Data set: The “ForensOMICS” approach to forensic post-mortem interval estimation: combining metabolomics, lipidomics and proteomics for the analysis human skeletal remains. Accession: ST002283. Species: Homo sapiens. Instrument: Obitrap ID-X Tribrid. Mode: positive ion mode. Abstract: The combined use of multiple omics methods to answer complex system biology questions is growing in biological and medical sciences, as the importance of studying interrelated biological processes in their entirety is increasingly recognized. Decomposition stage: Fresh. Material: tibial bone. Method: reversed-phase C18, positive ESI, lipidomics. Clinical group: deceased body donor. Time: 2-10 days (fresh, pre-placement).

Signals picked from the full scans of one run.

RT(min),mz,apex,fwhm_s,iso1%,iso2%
13.53,945.867,4.0e5,7,-,-
13.53,898.789,3.7e5,3,40,-
13.53,865.763,3.6e5,8,57,-
13.53,824.768,3.3e5,3,-,-
13.53,872.771,3.1e5,2,-,-
13.53,627.438,3.1e5,5,-,-
13.53,945.654,3.0e5,2,-,-
13.53,491.877,2.9e5,7,-,-
13.54,369.353,1.0e6,5,32,-
13.54,944.865,3.5e5,7,-,-
13.58,919.852,1.5e6,6,-,-
13.61,920.861,1.1e6,12,51,-
13.61,916.869,1.0e6,9,65,-
13.61,893.792,3.0e5,10,66,-
13.64,867.778,8.7e5,8,60,19
13.64,563.541,2.5e5,6,43,-
13.65,841.763,5.6e5,7,58,28
13.69,810.792,8.2e5,5,71,23
13.69,838.817,1.1e6,6,42,13
13.69,892.864,3.5e5,4,-,-
13.69,760.579,2.6e5,2,-,-
13.70,872.771,3.6e5,3,58,-
13.70,846.754,2.7e5,3,-,-
13.70,429.374,2.5e5,5,-,-
13.78,986.911,8.9e5,6,63,33
13.79,984.896,5.4e5,6,-,-
13.79,519.713,2.6e5,3,-,-
13.80,1012.927,2.4e5,7,-,-
13.82,937.820,4.5e5,6,63,-
13.83,909.861,8.7e5,5,19,-
13.83,985.899,4.3e5,6,-,-
13.83,651.791,2.9e5,4,-,-
13.84,928.833,1.1e6,3,82,-
13.84,822.755,8.1e5,5,-,-
13.84,852.796,6.5e5,3,-,-
13.85,911.805,8.9e5,6,66,19
13.85,940.870,3.4e5,4,68,-
13.85,568.736,3.3e5,12,-,-
13.86,936.886,1.4e6,5,27,-
13.86,880.833,9.8e5,7,62,18
13.86,948.895,3.6e5,6,77,-
13.88,641.778,2.6e5,3,-,-
13.89,850.823,2.6e5,5,-,-
13.91,931.852,5.3e5,6,-,-
13.99,888.839,6.6e5,6,67,-
13.99,862.823,4.4e5,5,68,-
14.01,510.437,4.1e5,4,22,-
14.01,879.742,2.8e5,5,-,-
14.01,436.401,2.8e5,7,-,-
14.01,824.769,2.6e5,3,-,-
14.03,928.833,1.2e6,3,71,-
14.03,881.757,6.9e5,3,-,-
14.03,822.756,6.0e5,3,50,-
14.03,907.772,5.6e5,4,71,-
14.03,926.818,3.3e5,4,-,-
14.05,916.870,3.3e5,7,62,-
14.12,918.885,8.5e5,6,64,19
14.13,872.771,5.2e5,2,-,-
14.13,869.794,2.6e5,5,76,-
14.15,838.823,4.1e5,6,70,23
14.16,928.833,1.3e6,2,68,-
14.16,881.757,6.7e5,2,-,-
14.16,822.755,6.7e5,2,57,-
14.16,907.773,5.2e5,3,-,-
14.16,926.817,3.6e5,5,-,-
14.22,986.912,5.6e5,6,71,-
14.23,900.802,1.5e6,2,53,-
14.23,848.771,1.1e6,2,60,-
14.23,872.772,7.9e5,2,55,-
14.23,846.756,6.5e5,3,42,-
14.23,850.785,6.5e5,2,-,-
14.23,898.786,4.4e5,3,-,-
14.24,961.900,3.4e5,9,-,-
14.24,988.924,2.9e5,9,60,-
14.27,960.897,5.0e5,7,-,-
14.28,904.831,1.8e6,2,49,17
14.28,930.849,8.3e5,2,66,-
14.28,875.790,7.7e5,5,-,-
14.28,850.786,7.7e5,3,49,-
14.28,849.774,3.6e5,5,-,-
14.29,928.833,2.9e5,5,-,-
14.30,908.864,5.2e5,6,65,18
14.30,962.908,3.4e5,5,61,-
14.31,934.880,6.5e5,5,54,-
14.31,510.437,4.4e5,6,-,-
14.31,924.141,3.1e5,40,-,-
14.41,874.787,1.5e6,2,59,-
14.41,900.802,1.1e6,2,73,-
14.41,850.786,1.0e6,2,54,-
14.41,930.849,9.9e5,2,72,-
14.41,844.086,5.1e5,27,-,-
14.41,539.385,4.8e5,9,-,-
14.41,928.833,3.7e5,2,-,-
14.41,929.835,3.6e5,3,-,-
14.41,849.774,3.5e5,4,-,-
14.41,881.757,3.3e5,2,-,-
14.41,717.521,2.8e5,10,30,-
14.56,930.848,2.9e5,5,-,-
14.58,892.870,3.3e5,6,54,24
14.66,874.786,1.9e6,2,59,-
14.66,904.831,1.6e6,2,47,-
14.66,900.802,1.3e6,2,57,-
14.66,848.770,8.9e5,2,46,-
14.66,850.785,7.1e5,2,58,-
14.66,930.848,6.8e5,2,59,-
14.66,928.833,4.9e5,3,-,-
14.66,872.771,4.6e5,3,68,-
14.66,898.787,2.9e5,3,-,-
14.69,1030.954,7.7e5,5,76,30
14.75,846.755,1.7e6,2,79,-
14.75,898.786,1.4e6,2,47,-
14.75,930.848,1.2e6,2,61,27
14.75,820.740,1.2e6,2,59,-
14.75,822.755,1.1e6,2,-,-
14.75,815.701,7.8e5,2,-,-
14.75,928.832,7.2e5,2,-,-
14.75,929.836,7.1e5,2,-,-
14.75,916.797,5.4e5,2,-,-
14.75,907.775,5.3e5,2,-,-
14.75,879.743,5.2e5,2,-,-
14.75,924.141,4.6e5,8,-,-
14.75,510.438,4.4e5,2,-,-
14.75,926.817,4.3e5,2,-,-
14.75,881.757,3.7e5,2,-,-
14.75,536.405,3.3e5,3,-,-
14.75,598.420,3.0e5,6,-,-
14.75,936.896,2.6e5,11,95,-
14.75,695.483,2.4e5,3,-,-
14.83,495.025,2.4e5,4,-,-
14.84,930.847,1.6e6,2,63,-
14.84,872.770,9.6e5,2,58,-
14.84,928.832,8.7e5,3,88,-
14.84,846.754,8.4e5,2,53,-
14.84,898.786,6.7e5,3,50,-
14.84,519.378,6.2e5,7,-,-
14.84,822.753,5.7e5,3,50,-
14.84,820.739,5.4e5,3,-,-
14.84,636.447,5.3e5,2,-,-
14.84,378.359,5.1e5,8,-,-
14.84,607.765,5.0e5,5,-,-
14.84,907.773,4.6e5,3,-,-
14.84,824.770,3.7e5,3,-,-
14.84,497.389,3.5e5,6,-,-
14.84,646.971,3.2e5,3,-,-
14.84,576.536,3.0e5,6,-,-
14.84,448.339,2.9e5,2,56,-
14.84,651.791,2.8e5,4,-,-
14.84,598.755,2.4e5,6,-,-
14.85,469.362,2.5e5,15,-,-
14.89,647.460,1.1e6,74,50,-
14.92,708.513,1.1e6,5,-,-
14.92,563.739,5.3e5,4,-,-
14.92,622.440,4.7e5,4,-,-
14.92,642.446,4.7e5,3,-,-
14.92,597.753,3.6e5,4,138,-
14.92,391.344,2.0e6,2,-,-
14.92,932.138,2.0e6,4,-,-
14.92,630.620,2.0e6,2,-,-
14.92,878.740,1.9e6,1,-,-
14.92,510.437,1.9e6,3,-,-
14.92,642.111,1.9e6,5,-,-
14.92,557.916,1.9e6,3,-,-
14.92,432.282,1.9e6,3,-,-
14.92,548.729,1.9e6,2,-,-
14.92,552.485,1.9e6,2,-,-
14.92,923.781,1.9e6,2,-,-
14.92,429.320,1.9e6,4,-,-
14.92,466.411,1.9e6,3,-,-
14.92,586.453,1.8e6,3,-,-
14.92,505.391,1.8e6,3,-,-
14.92,700.597,1.8e6,4,-,-
14.92,959.810,1.8e6,2,34,25
14.92,908.653,1.8e6,4,-,-
14.92,958.806,1.8e6,3,-,-
14.92,656.459,1.8e6,3,-,-
14.92,603.536,1.7e6,2,-,-
14.92,408.334,1.6e6,2,-,-
14.92,553.726,1.6e6,2,-,-
14.92,476.308,1.6e6,3,-,-
14.92,452.323,1.6e6,2,-,-
14.92,636.557,1.6e6,3,-,-
14.92,646.614,1.6e6,2,-,-
14.92,491.375,1.6e6,2,-,-
14.92,508.458,1.6e6,3,-,-
14.92,542.426,1.5e6,4,-,-
14.92,903.742,1.5e6,2,-,-
14.92,836.770,1.5e6,3,-,-
14.92,524.709,1.4e6,3,-,-
14.92,407.338,1.4e6,2,-,-
14.92,909.622,1.4e6,3,-,-
14.92,891.825,1.3e6,2,-,-
14.92,577.745,1.3e6,3,-,-
14.92,632.635,1.3e6,3,-,-
14.92,592.420,1.3e6,3,-,-
14.92,944.825,1.3e6,2,52,-
14.92,938.783,1.2e6,2,-,-
14.92,665.797,1.2e6,3,159,-
14.93,860.772,1.8e6,2,-,-
14.93,922.785,1.7e6,3,-,-
14.93,699.598,6.4e5,3,-,-
14.93,539.051,5.9e5,4,-,-
14.93,952.829,5.5e5,3,-,-
14.93,827.709,5.3e5,3,-,-
14.93,612.761,4.7e5,4,-,-
14.93,627.104,4.3e5,3,-,-
14.93,554.061,4.3e5,4,-,-
14.93,593.089,4.2e5,5,-,-
14.93,492.365,3.8e5,4,-,-
14.94,773.540,3.2e5,6,-,-
14.98,907.775,1.5e6,2,-,-
14.98,816.705,1.4e6,2,-,-
14.98,813.686,1.4e6,2,62,-
14.98,906.771,1.3e6,2,-,-
14.98,916.797,1.3e6,2,56,-
14.98,932.792,1.3e6,2,72,-
14.98,890.780,1.2e6,2,-,-
14.98,882.761,8.6e5,2,-,-
14.98,818.723,7.8e5,2,-,-
14.98,787.670,7.1e5,2,-,-
14.98,792.709,6.3e5,2,-,-
14.98,924.800,6.2e5,2,-,-
14.98,930.776,5.9e5,2,-,-
14.98,892.793,4.8e5,2,-,-
